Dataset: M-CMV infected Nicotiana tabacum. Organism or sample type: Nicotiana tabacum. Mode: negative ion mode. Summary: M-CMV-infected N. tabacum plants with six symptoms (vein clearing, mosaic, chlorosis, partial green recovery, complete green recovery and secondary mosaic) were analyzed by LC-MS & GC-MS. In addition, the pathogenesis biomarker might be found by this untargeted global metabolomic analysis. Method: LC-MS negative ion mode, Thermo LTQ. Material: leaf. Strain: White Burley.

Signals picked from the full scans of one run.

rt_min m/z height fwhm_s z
5.51 798.7 1.4e3 6 -
5.51 100.0 1.4e3 7 -
5.51 665.1 1.0e3 4 -
5.52 249.4 4.4e3 8 -
5.52 875.9 4.3e3 6 -
5.52 955.4 2.7e3 4 -
5.52 837.5 2.3e3 3 -
5.52 278.3 2.1e3 7 -
5.52 861.5 1.9e3 5 -
5.52 174.2 7.9e2 5 -
5.53 699.5 3.2e3 3 -
5.53 903.1 2.7e3 3 -
5.53 622.9 2.2e3 5 -
5.53 961.4 2.1e3 4 -
5.53 356.5 1.8e3 3 -
5.53 847.8 1.7e3 5 -
5.53 633.5 1.6e3 5 -
5.53 221.2 1.4e3 3 -
5.53 691.5 1.4e3 3 -
5.53 932.3 1.4e3 3 1
5.53 998.5 1.3e3 8 -
5.53 521.6 1.1e3 3 -
5.53 681.6 1.1e3 5 -
5.53 879.8 1.0e3 5 -
5.53 734.7 4.6e3 6 -
5.53 857.7 3.7e3 3 -
5.53 395.1 3.6e3 8 -
5.53 863.2 2.6e3 3 -
5.53 668.9 2.5e3 5 -
5.53 349.5 2.5e3 4 -
5.53 662.7 2.3e3 3 -
5.53 335.4 2.3e3 4 -
5.53 632.9 2.1e3 6 -
5.53 613.7 1.7e3 2 -
5.53 376.3 1.7e3 5 -
5.53 904.7 1.6e3 4 1
5.53 665.9 1.5e3 6 -
5.53 453.5 1.3e3 3 -
5.53 705.1 1.3e3 4 -
5.53 979.2 1.1e3 3 -
5.53 868.6 9.4e2 3 -
5.54 372.6 4.7e3 4 -
5.54 524.6 3.4e3 2 -
5.54 816.1 3.3e3 3 -
5.54 615.5 2.7e3 2 -
5.54 693.2 1.7e3 2 -
5.54 680.7 1.1e3 3 -
5.54 421.4 1.1e3 3 -
5.54 851.5 8.6e2 3 -
5.55 587.4 5.0e3 2 1
5.55 687.6 4.9e3 8 -
5.55 355.3 2.7e3 4 -
5.55 702.5 2.6e3 2 -
5.55 877.7 2.5e3 3 1
5.55 537.5 2.5e3 8 -
5.55 362.6 2.4e3 2 -
5.55 803.7 2.1e3 8 -
5.55 597.5 1.8e3 5 -
5.55 809.8 1.4e3 4 -
5.55 609.3 1.1e3 2 -
5.55 605.4 6.9e2 2 -
5.55 918.6 4.9e3 2 1
5.55 722.5 3.7e3 2 -
5.55 931.3 2.4e3 3 -
5.55 973.6 1.8e3 5 -
5.55 120.1 1.3e3 3 -
5.56 425.4 4.6e3 3 -
5.56 947.0 2.5e3 2 -
5.56 920.6 2.4e3 1 -
5.56 435.5 2.3e3 3 -
5.56 969.8 2.0e3 5 -
5.56 377.2 1.4e3 4 -
5.56 701.0 1.1e3 6 -
5.57 302.3 4.1e3 1 -
5.57 407.1 3.6e3 8 -
5.57 735.6 3.2e3 5 -
5.57 389.0 2.8e3 2 -
5.57 231.3 2.1e3 5 -
5.57 491.4 1.9e3 9 -
5.57 730.9 1.2e3 7 -
5.57 136.2 1.0e3 4 -
5.57 343.4 2.9e3 26 -
5.57 651.8 2.7e3 9 -
5.57 957.2 2.7e3 2 -
5.57 639.6 2.4e3 3 -
5.57 361.6 2.1e3 6 -
5.57 669.8 1.9e3 9 -
5.57 604.7 1.8e3 4 -
5.57 212.2 7.4e2 4 -
5.58 695.3 2.7e3 4 -
5.58 886.6 2.6e3 3 -
5.58 170.2 1.9e3 5 -
5.58 326.4 1.9e3 2 -
5.58 962.4 1.5e3 6 -
5.58 624.8 1.2e3 2 -
5.58 251.3 1.1e3 8 -
5.58 370.6 1.0e3 5 -
5.59 563.7 4.2e3 2 -
5.59 562.8 3.7e3 4 -
5.59 144.4 3.4e3 3 -
5.59 858.9 3.3e3 2 -
5.59 267.3 3.3e3 2 -
5.59 757.6 3.2e3 3 -
5.59 681.4 3.1e3 4 -
5.59 727.0 2.9e3 3 -
5.59 369.5 2.4e3 3 -
5.59 393.8 2.3e3 3 -
5.59 949.7 2.2e3 3 -
5.59 385.4 1.9e3 5 -
5.59 479.6 1.8e3 3 -
5.59 127.1 1.5e3 11 -
5.59 525.5 1.5e3 6 -
5.59 401.3 3.1e3 4 -
5.59 595.6 3.1e3 4 -
5.59 740.7 2.3e3 8 -
5.59 538.7 2.2e3 4 -
5.59 313.4 2.1e3 3 -
5.59 802.6 1.9e3 6 -
5.59 605.7 1.7e3 2 -
5.59 983.2 1.2e3 5 -
5.59 211.1 1.1e3 5 -
5.59 386.8 1.0e3 4 -
5.59 275.3 1.0e3 3 -
5.60 912.5 3.4e3 5 -
5.60 461.6 3.1e3 4 -
5.60 688.8 2.9e3 6 -
5.60 674.8 2.3e3 5 -
5.60 807.8 1.9e3 2 -
5.60 764.9 1.9e3 4 -
5.60 429.2 1.9e3 10 -
5.60 335.5 1.8e3 4 -
5.60 672.8 1.7e3 2 -
5.60 983.7 1.6e3 9 -
5.60 630.8 1.4e3 4 -
5.60 690.7 1.3e3 7 -
5.60 116.1 1.2e3 5 -
5.60 552.6 9.9e2 4 -
5.60 827.5 9.4e2 4 -
5.60 365.4 9.4e2 4 -
5.61 683.6 3.5e3 4 -
5.61 341.5 3.3e3 3 -
5.61 869.7 3.2e3 6 -
5.61 437.5 2.7e3 7 -
5.61 114.1 2.1e3 3 -
5.61 651.3 1.8e3 4 -
5.61 407.7 1.6e3 4 -
5.61 424.6 1.6e3 9 -
5.61 981.7 1.5e3 6 -
5.61 391.3 1.5e3 8 -
5.61 871.9 1.4e3 6 -
5.61 132.1 1.2e3 5 -
5.61 863.8 1.2e3 5 -
5.62 615.5 3.8e3 3 1
5.62 328.6 2.7e3 3 -
5.62 222.3 2.0e3 3 -
5.62 967.8 1.8e3 5 -
5.62 950.5 1.7e3 4 -
5.62 907.4 1.2e3 3 -
5.62 692.7 1.1e3 5 -
5.62 670.7 9.0e2 4 -
5.62 985.8 4.2e3 2 -
5.62 617.6 4.1e3 2 1
5.62 588.5 3.5e3 2 -
5.62 836.5 3.4e3 2 -
5.62 300.5 3.1e3 3 -
5.62 888.3 3.0e3 12 -
5.62 857.5 2.4e3 5 -
5.62 675.9 2.1e3 4 -
5.62 312.6 2.1e3 3 -
5.62 376.4 1.5e3 3 -
5.62 315.2 1.5e3 9 -
5.62 507.7 1.4e3 5 -
5.62 553.5 1.4e3 6 -
5.62 174.1 1.2e3 3 -
5.62 883.4 9.3e2 4 -
5.62 551.6 9.1e2 5 -
5.62 215.3 7.8e2 4 -
5.63 917.5 4.2e3 9 -
5.63 829.8 4.0e3 9 -
5.63 398.3 2.9e3 3 -
5.63 679.5 2.7e3 2 -
5.63 806.7 2.5e3 4 -
5.63 420.9 2.1e3 4 -
5.63 264.3 1.6e3 3 -
5.63 977.4 1.5e3 11 -
5.63 641.7 1.5e3 5 -
5.63 945.4 1.5e3 7 -
5.63 984.5 1.5e3 3 -
5.63 665.5 1.4e3 3 -
5.63 354.7 1.4e3 6 -
5.63 960.1 1.2e3 3 -
5.63 471.5 1.2e3 3 -
5.64 263.4 3.8e3 3 -
5.64 680.9 2.7e3 3 -
5.64 420.5 2.0e3 16 -
5.64 781.6 1.6e3 6 1
5.64 960.9 1.6e3 7 -
5.64 214.3 1.5e3 5 -
5.64 250.4 1.4e3 2 -
5.64 625.2 1.1e3 5 -
